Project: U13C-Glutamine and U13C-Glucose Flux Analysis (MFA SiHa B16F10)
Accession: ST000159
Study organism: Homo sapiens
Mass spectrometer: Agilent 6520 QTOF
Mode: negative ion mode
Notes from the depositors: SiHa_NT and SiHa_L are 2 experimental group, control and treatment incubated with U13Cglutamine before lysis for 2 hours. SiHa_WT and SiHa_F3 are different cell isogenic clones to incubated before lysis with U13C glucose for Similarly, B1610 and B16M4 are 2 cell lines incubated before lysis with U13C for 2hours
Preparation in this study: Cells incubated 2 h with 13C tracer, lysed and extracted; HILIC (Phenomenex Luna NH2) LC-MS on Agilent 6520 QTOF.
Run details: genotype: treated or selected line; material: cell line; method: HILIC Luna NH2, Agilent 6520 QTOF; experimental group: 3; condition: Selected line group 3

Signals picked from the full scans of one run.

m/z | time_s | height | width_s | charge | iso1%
544.915 | 717 | 1.6e3 | 4 | - | -
491.046 | 717 | 1.2e3 | 12 | - | -
251.062 | 718 | 2.3e3 | 22 | - | -
171.009 | 718 | 1.4e3 | 9 | - | -
248.053 | 719 | 1.7e3 | 10 | - | -
380.927 | 720 | 1.5e3 | 68 | - | -
289.064 | 721 | 1.6e3 | 33 | - | -
500.907 | 721 | 1.4e3 | 17 | - | -
628.881 | 722 | 1.4e3 | 9 | - | -
254.903 | 722 | 1.1e3 | 9 | - | -
1041.041 | 723 | 1.1e3 | 93 | - | -
285.099 | 724 | 2.0e3 | 44 | - | -
626.899 | 724 | 1.1e3 | 10 | - | -
247.038 | 725 | 2.9e3 | 6 | - | -
329.985 | 726 | 1.5e3 | 8 | - | -
544.916 | 727 | 1.5e3 | 7 | - | -
235.180 | 727 | 1.4e3 | 37 | - | -
466.951 | 727 | 1.2e3 | 48 | - | -
546.899 | 727 | 1.1e3 | 40 | - | -
600.836 | 727 | 1.1e3 | 12 | 1 | 50
292.082 | 727 | 1.1e3 | 15 | - | -
171.006 | 727 | 1.1e3 | 9 | - | -
280.969 | 728 | 3.7e3 | 93 | 1 | 13
628.881 | 728 | 1.3e3 | 19 | - | -
464.906 | 729 | 1.3e3 | 53 | - | -
604.918 | 729 | 1.1e3 | 5 | - | -
462.924 | 730 | 1.7e3 | 13 | - | -
201.070 | 730 | 1.5e3 | 43 | - | -
211.075 | 732 | 1.4e3 | 17 | - | -
258.927 | 732 | 1.2e3 | 15 | - | -
314.942 | 732 | 1.1e3 | 15 | - | -
540.853 | 733 | 1.1e3 | 19 | - | -
337.112 | 734 | 1.5e3 | 27 | - | -
277.091 | 736 | 1.4e3 | 8 | - | -
193.054 | 737 | 1.5e3 | 38 | - | -
302.949 | 737 | 1.4e3 | 52 | - | -
306.027 | 737 | 1.3e3 | 20 | - | -
255.107 | 739 | 3.8e3 | 48 | 1 | 12
146.028 | 739 | 1.8e3 | 100 | - | -
164.977 | 739 | 1.6e3 | 15 | - | -
